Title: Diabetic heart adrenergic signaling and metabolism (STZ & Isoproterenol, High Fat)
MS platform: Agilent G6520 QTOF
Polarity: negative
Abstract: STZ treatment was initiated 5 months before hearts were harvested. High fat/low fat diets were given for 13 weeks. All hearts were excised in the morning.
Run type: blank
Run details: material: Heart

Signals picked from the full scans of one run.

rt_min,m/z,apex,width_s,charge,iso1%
0.13,280.984,6.0e2,11,-,-
0.13,392.288,5.9e2,10,-,-
0.19,193.054,7.3e2,17,-,-
0.19,312.910,6.3e2,11,-,-
0.19,274.052,5.6e2,17,-,-
0.21,752.568,7.9e2,8,-,-
0.23,230.984,5.8e2,9,-,-
0.24,177.044,9.2e2,39,-,-
0.24,312.906,6.0e2,9,-,-
0.26,265.029,6.0e2,9,-,-
0.26,257.923,5.6e2,10,-,-
0.28,257.926,6.2e2,8,-,-
0.28,851.659,5.7e2,9,-,-
0.29,202.053,5.9e2,34,-,-
0.33,797.655,6.5e2,14,-,-
0.38,751.550,8.8e2,37,-,-
0.38,286.910,5.4e2,24,-,-
0.39,256.235,6.5e2,5,-,-
0.39,176.983,5.7e2,14,-,-
0.39,173.958,5.5e2,8,-,-
0.41,130.994,7.0e2,17,-,-
0.41,230.985,6.0e2,9,-,-
0.43,263.008,6.4e2,37,-,-
0.46,797.637,5.5e2,8,-,-
0.48,345.087,7.0e2,17,-,-
0.49,752.566,1.1e3,8,-,-
0.49,234.999,5.7e2,15,-,-
0.51,465.128,9.3e2,38,-,-
0.51,289.062,8.7e2,8,-,-
0.51,174.062,6.5e2,21,-,-
0.51,797.650,5.4e2,42,-,-
0.51,279.231,5.4e2,9,-,-
0.53,157.122,5.7e2,30,-,-
0.53,810.545,5.4e2,15,-,-
0.54,195.813,6.6e2,18,-,-
0.54,171.138,6.2e2,79,-,-
0.54,748.559,5.7e2,86,-,-
0.54,280.987,5.7e2,8,-,-
0.54,876.676,5.3e2,26,-,-
0.56,722.547,6.1e2,37,-,-
0.56,134.972,5.7e2,41,-,-
0.58,752.578,7.2e2,5,-,-
0.58,820.572,6.8e2,19,-,-
0.61,120.038,9.4e2,33,-,-
0.61,198.954,8.8e2,14,-,-
0.61,257.924,6.8e2,69,-,-
0.64,146.030,8.5e2,14,-,-
0.64,345.085,6.6e2,14,-,-
0.66,248.976,1.1e3,8,-,-
0.66,750.543,1.1e3,10,-,-
0.66,336.896,5.3e2,25,-,-
0.68,275.107,9.3e2,66,-,-
0.68,725.515,6.3e2,36,-,-
0.69,752.571,7.9e2,11,-,-
0.69,318.148,5.3e2,13,-,-
0.71,146.028,1.0e3,63,-,-
0.71,279.233,6.7e2,32,-,-
0.71,753.581,6.2e2,33,-,-
0.73,177.040,8.7e2,19,-,-
0.74,851.647,6.0e2,33,-,-
0.77,256.237,8.2e2,56,-,-
0.77,691.975,7.8e2,29,-,-
0.77,230.985,6.7e2,35,-,-
0.77,430.974,6.1e2,45,-,-
0.79,729.591,6.0e2,79,-,-
0.79,274.053,5.8e2,8,-,-
0.81,265.149,9.3e2,24,-,-
0.81,193.055,5.4e2,52,-,-
0.82,227.201,6.4e2,18,-,-
0.82,265.026,5.9e2,9,-,-
0.84,984.990,5.8e2,39,-,-
0.84,130.089,5.5e2,23,-,-
0.86,465.139,8.5e2,11,-,-
0.86,227.198,5.7e2,9,-,-
0.87,600.235,5.5e2,34,-,-
0.89,289.058,1.1e3,30,-,-
0.89,325.031,1.1e3,34,-,-
0.89,850.649,1.1e3,65,-,-
0.89,844.594,6.5e2,61,-,-
0.91,820.580,5.3e2,8,-,-
0.92,820.567,6.2e2,7,-,-
0.92,286.913,5.5e2,10,-,-
0.94,198.954,7.0e2,7,-,-
0.94,281.250,7.0e2,27,-,-
0.94,824.977,5.6e2,53,-,-
0.94,193.051,5.5e2,9,-,-
0.96,430.977,5.9e2,10,-,-
0.96,691.971,5.6e2,10,-,-
0.99,810.542,5.4e2,18,-,-
1.01,753.581,5.6e2,19,-,-
1.01,876.676,5.3e2,25,-,-
1.04,561.488,5.7e2,51,-,-
1.04,389.308,5.4e2,32,-,-
1.04,702.552,5.3e2,6,-,-
1.06,249.037,6.8e2,29,-,-
1.06,302.926,6.5e2,8,-,-
1.06,180.927,6.4e2,18,-,-
1.06,195.906,6.0e2,24,-,-
1.06,210.932,5.5e2,7,-,-
1.07,259.918,6.1e2,13,-,-
1.09,725.515,6.1e2,33,-,-
1.11,465.125,9.5e2,8,-,-
1.11,519.115,6.0e2,11,-,-
1.11,198.893,5.7e2,5,-,-
1.11,174.059,5.6e2,30,-,-
1.12,636.211,8.8e2,16,-,-
1.14,380.975,6.9e2,42,-,-
1.16,285.102,1.1e3,8,-,-
1.16,824.615,6.4e2,7,-,-
1.16,274.052,5.5e2,18,-,-
1.19,180.991,7.0e2,24,-,-
1.19,330.979,5.4e2,12,-,-
1.21,407.156,5.3e2,28,-,-
1.24,281.248,8.4e2,36,-,-
1.24,345.089,6.6e2,8,-,-
1.26,406.160,1.4e3,40,-,-
1.26,177.042,7.8e2,25,-,-
1.26,227.200,6.4e2,16,-,-
1.27,939.001,7.4e2,11,-,-
1.27,691.979,6.6e2,57,-,-
1.29,752.576,8.4e2,41,-,-
1.29,263.006,6.6e2,18,-,-
1.31,850.645,9.3e2,8,-,-
1.32,195.811,8.3e2,42,-,-
1.32,702.565,7.3e2,7,-,-
1.32,130.993,5.6e2,30,-,-
1.34,176.983,5.5e2,37,-,-
1.36,198.954,9.2e2,36,-,-
1.36,430.977,6.2e2,18,-,-
1.37,745.922,6.0e2,13,-,-
1.39,820.570,8.3e2,28,-,-
1.39,636.217,7.6e2,10,-,-
1.42,938.992,9.3e2,24,-,-
1.42,750.559,7.5e2,9,-,-
1.42,249.031,5.6e2,10,-,-
1.44,289.061,1.2e3,19,-,-
1.44,233.043,1.0e3,16,-,-
1.44,824.616,6.8e2,16,-,-
1.44,844.606,6.7e2,8,-,-
1.44,180.990,6.4e2,16,-,-
1.44,330.918,5.8e2,9,-,-
1.45,752.583,7.1e2,12,1,69
1.45,329.287,5.7e2,16,-,-
1.47,728.582,1.3e3,58,-,-
1.49,392.292,8.3e2,83,-,-
1.49,636.212,8.1e2,11,-,-
1.49,280.985,6.2e2,25,-,-
1.49,519.108,5.9e2,22,-,-
1.50,392.288,9.9e2,12,-,-
1.52,275.108,9.0e2,15,-,-
1.52,702.563,5.8e2,7,-,-
1.54,846.653,1.3e3,7,-,-
1.54,233.042,8.7e2,7,-,-
1.54,259.921,5.9e2,4,-,-
1.54,794.558,5.9e2,21,-,-
1.54,797.651,5.7e2,21,-,-
1.55,599.528,1.0e3,34,-,-
1.55,389.309,5.7e2,22,-,-
1.57,271.100,1.1e3,24,-,-
1.57,289.057,1.1e3,12,-,-
1.57,110.999,6.1e2,18,-,-
1.59,223.028,8.2e2,6,-,-
1.59,367.241,7.0e2,10,-,-
1.62,699.367,7.7e2,7,-,-
1.62,695.344,6.5e2,8,-,-
1.62,681.350,6.4e2,7,-,-
1.62,731.357,5.6e2,9,-,-
1.64,198.895,1.1e3,16,-,-
1.64,238.885,9.7e2,13,-,-
1.64,472.250,9.3e2,9,-,-
1.64,162.960,7.5e2,13,-,-
1.64,643.333,7.2e2,7,-,-
1.64,146.027,6.8e2,5,-,-
1.64,645.333,6.7e2,8,-,-
1.64,595.282,5.5e2,9,-,-
1.65,138.943,1.1e3,17,-,-
1.65,329.094,1.0e3,14,-,-
1.65,402.142,9.5e2,7,-,-
1.65,517.265,8.5e2,5,-,-
1.65,361.187,7.8e2,15,-,-
1.65,422.117,7.7e2,6,-,-
1.65,703.343,7.1e2,17,-,-
1.67,389.128,1.2e3,8,-,-
1.67,136.935,1.2e3,23,-,-
1.67,390.133,1.1e3,8,-,-
1.67,486.247,1.1e3,12,-,-
1.67,317.097,8.9e2,7,-,-
1.67,416.272,7.8e2,10,-,-
1.67,689.351,6.8e2,13,1,63
1.67,341.034,6.1e2,10,-,-
1.67,484.234,6.0e2,11,-,-
1.67,683.347,6.0e2,7,-,-
1.67,516.268,5.5e2,8,-,-
1.69,228.932,1.2e3,12,-,-
1.69,501.254,1.2e3,9,-,-
1.69,407.279,9.2e2,11,-,-
1.69,663.337,8.2e2,14,-,-
1.69,514.256,5.9e2,6,-,-
1.69,182.925,5.8e2,9,-,-
1.69,234.999,5.7e2,28,-,-
1.69,537.255,5.3e2,5,-,-
1.70,276.053,1.0e3,9,-,-
1.70,432.262,9.9e2,15,-,-
1.70,531.266,9.7e2,8,-,-
1.70,472.243,8.6e2,9,-,-
1.70,316.067,8.3e2,8,-,-
1.70,938.999,8.0e2,21,-,-
1.70,661.345,7.5e2,8,-,-
1.70,202.054,7.5e2,9,-,-
1.70,253.022,7.1e2,6,-,-
1.70,288.069,7.1e2,5,-,-
1.70,200.891,6.0e2,13,-,-
1.72,275.105,1.2e3,11,-,-
1.72,461.269,1.1e3,6,-,-
1.72,431.186,9.4e2,8,-,-
1.72,473.256,9.0e2,7,-,-
1.72,174.058,8.7e2,11,-,-
1.72,509.225,6.0e2,10,-,-
1.72,289.084,5.9e2,9,-,-
1.74,204.914,9.6e2,14,-,-
1.74,294.904,8.9e2,11,-,-
1.74,445.215,8.3e2,9,-,-
1.74,234.923,7.0e2,7,-,-
1.74,240.883,5.9e2,5,-,-
1.74,262.873,5.7e2,12,-,-
1.74,304.860,5.5e2,9,-,-
1.75,286.909,1.4e3,12,-,-
1.75,136.937,1.1e3,18,-,-
1.75,176.984,1.1e3,13,-,-
1.75,164.979,9.1e2,15,-,-
1.75,173.958,6.6e2,15,-,-
1.75,256.855,6.6e2,5,-,-
1.75,288.908,6.5e2,11,-,-
1.75,204.972,6.0e2,9,-,-
1.75,711.341,5.9e2,11,-,-
1.77,174.061,8.7e2,19,-,-
1.77,419.200,7.1e2,11,-,-
1.77,233.924,5.9e2,10,-,-
1.77,292.892,5.5e2,7,-,-
1.79,196.902,7.5e2,14,-,-
1.79,627.319,6.8e2,10,-,-
1.80,208.936,1.2e3,14,-,-
1.80,709.344,7.7e2,15,-,-
1.80,729.348,6.0e2,5,-,-
1.82,451.215,1.3e3,5,-,-
1.82,162.840,8.1e2,13,-,-
1.82,651.307,7.3e2,12,-,-
1.82,210.932,7.0e2,13,-,-
1.82,118.970,6.0e2,8,-,-
1.84,547.258,1.0e3,6,-,-
1.84,160.842,8.3e2,19,-,-
1.84,661.329,8.2e2,6,-,-
1.84,304.171,6.8e2,13,-,-
1.84,544.281,6.7e2,15,-,-
1.85,583.287,1.3e3,5,1,51
1.85,629.305,1.1e3,7,-,-
1.85,416.267,1.1e3,6,-,-
1.85,645.310,1.1e3,6,-,-
1.85,199.806,1.0e3,13,-,-
1.85,846.654,8.5e2,9,-,-
1.85,261.129,7.0e2,9,-,-
1.85,745.365,6.8e2,6,-,-
1.87,470.241,1.0e3,25,-,-
1.87,510.261,7.6e2,8,-,-
1.87,186.974,7.2e2,7,-,-
1.87,432.248,7.1e2,7,-,-
1.89,397.168,1.3e3,12,-,-
1.89,563.280,1.3e3,9,-,-
1.89,635.296,1.1e3,5,1,56
1.89,673.333,1.1e3,19,-,-
1.89,605.298,1.1e3,7,-,-
1.89,715.350,8.9e2,13,-,-
1.89,822.608,7.6e2,7,-,-
1.89,755.386,7.4e2,6,-,-
1.89,502.239,7.3e2,16,-,-
1.89,500.244,7.0e2,19,-,-
1.89,844.600,6.4e2,4,-,-
1.90,613.297,1.4e3,10,-,-
1.90,603.961,1.3e3,30,-,-
1.90,491.259,1.3e3,9,-,-
1.90,845.666,1.3e3,19,-,-
1.90,533.255,1.3e3,6,-,-
1.90,591.293,1.3e3,11,-,-
1.90,828.995,1.1e3,12,-,-
1.90,667.336,9.7e2,8,-,-
1.90,713.363,9.4e2,20,-,-
1.90,697.351,9.2e2,26,-,-
1.90,709.351,9.1e2,10,-,-
1.90,728.582,8.2e2,10,-,-
1.92,639.320,1.4e3,11,-,-
1.92,655.336,1.4e3,14,-,-
1.92,595.292,1.3e3,8,-,-
1.92,615.294,1.3e3,8,-,-
1.92,537.261,1.2e3,13,-,-
1.92,631.298,1.2e3,16,-,-
1.92,669.332,9.7e2,16,-,-
1.92,146.027,7.8e2,8,-,-
1.92,749.364,6.6e2,10,-,-
1.92,554.281,6.2e2,5,-,-
1.94,625.317,1.3e3,9,-,-
1.94,521.251,1.3e3,21,-,-
1.94,439.187,1.2e3,14,-,-
1.94,579.277,1.2e3,9,-,-
1.94,828.991,1.2e3,34,-,-
1.94,681.336,1.1e3,12,-,-
1.94,693.974,1.1e3,18,-,-
1.94,645.319,1.0e3,6,-,-
1.94,797.141,1.0e3,11,-,-
1.94,727.360,9.8e2,13,-,-
1.94,665.328,9.7e2,27,-,-
1.94,324.288,9.1e2,5,-,-
1.94,609.316,8.8e2,14,-,-
1.94,731.363,8.7e2,17,-,-
1.94,113.023,6.1e2,8,-,-
1.95,531.256,1.3e3,22,-,-
1.95,185.083,1.3e3,16,-,-
1.95,643.319,1.3e3,19,-,-
1.95,280.262,1.2e3,8,-,-
1.95,725.354,1.2e3,11,-,-
1.95,677.327,1.0e3,14,-,-
1.95,416.261,9.9e2,12,-,-
1.95,193.086,7.7e2,13,-,-
1.97,270.208,1.3e3,14,-,-
1.97,671.332,1.2e3,16,-,-
1.97,549.283,1.1e3,10,-,-
1.97,593.291,9.8e2,8,-,-
1.97,701.343,9.6e2,23,-,-
1.97,729.366,9.3e2,11,-,-
1.97,332.277,8.2e2,6,-,-
1.97,469.945,7.9e2,16,-,-
1.97,524.270,7.4e2,8,-,-
1.97,242.315,6.6e2,8,-,-
1.99,377.208,1.3e3,7,-,-
1.99,382.307,1.2e3,8,-,-
1.99,653.318,1.2e3,18,-,-
1.99,357.932,1.2e3,15,-,-
1.99,723.595,1.0e3,6,-,-
1.99,319.172,8.6e2,8,-,-
1.99,705.357,7.5e2,8,-,-
2.00,111.045,1.4e3,16,-,-
2.00,439.200,1.3e3,10,-,-
2.00,521.261,1.3e3,6,-,-
2.00,137.060,1.3e3,16,-,-
2.00,549.290,1.2e3,8,-,-
2.00,153.091,1.2e3,15,-,-
2.00,385.178,1.2e3,9,-,-
2.00,195.104,1.1e3,8,-,-
2.00,97.066,1.1e3,17,-,-
2.00,275.149,1.1e3,7,-,-
2.00,705.992,1.1e3,10,-,-
2.00,127.075,8.5e2,6,-,-
2.00,450.256,7.4e2,9,-,-
2.02,563.288,1.3e3,5,-,-
2.02,329.161,1.3e3,14,-,-
2.02,151.076,1.3e3,12,-,-
2.02,416.984,1.2e3,8,-,-
2.02,224.164,1.2e3,15,-,-
2.02,369.320,1.1e3,12,-,-
2.02,419.032,1.1e3,8,-,-
2.02,683.346,1.1e3,9,-,-
2.02,169.087,1.0e3,15,-,-
2.02,421.078,9.9e2,13,-,-
2.02,793.310,9.8e2,6,-,-
2.02,127.040,9.1e2,12,-,-
2.02,379.182,8.6e2,10,-,-
2.02,685.341,8.2e2,21,-,-
2.02,681.356,7.8e2,6,-,-
2.04,198.060,1.3e3,12,-,-
2.04,307.189,1.2e3,13,-,-
2.04,253.088,1.2e3,12,-,-
2.04,659.332,1.1e3,10,-,-
2.04,641.332,1.1e3,16,-,-
2.04,351.177,9.7e2,7,-,-
2.04,725.136,9.0e2,8,-,-
2.04,715.362,8.7e2,18,-,-
2.04,109.065,8.6e2,8,-,-
2.04,605.311,8.1e2,6,-,-
2.04,669.340,7.5e2,7,-,-
2.05,581.291,1.4e3,10,-,-
2.05,498.086,1.3e3,9,-,-
2.05,57.036,1.2e3,17,-,-
2.05,645.308,1.1e3,4,-,-
2.05,647.306,1.1e3,7,-,-
2.05,687.346,9.3e2,6,-,-
2.05,540.270,7.9e2,15,-,-
2.05,741.359,7.3e2,10,-,-
2.07,589.298,1.2e3,14,-,-
2.07,442.152,1.1e3,6,-,-
2.07,99.046,1.1e3,18,-,-
2.07,179.060,9.6e2,7,-,-
2.07,129.055,8.0e2,6,-,-
2.08,533.385,1.3e3,6,-,-
2.08,303.230,1.1e3,7,-,-
2.08,261.135,8.8e2,14,-,-
2.08,555.066,8.2e2,5,-,-
2.10,617.482,1.1e3,8,-,-
2.12,445.352,1.3e3,5,-,-
2.12,92.928,1.1e3,23,-,-
2.13,602.292,1.1e3,6,-,-
2.13,472.223,9.1e2,10,-,-
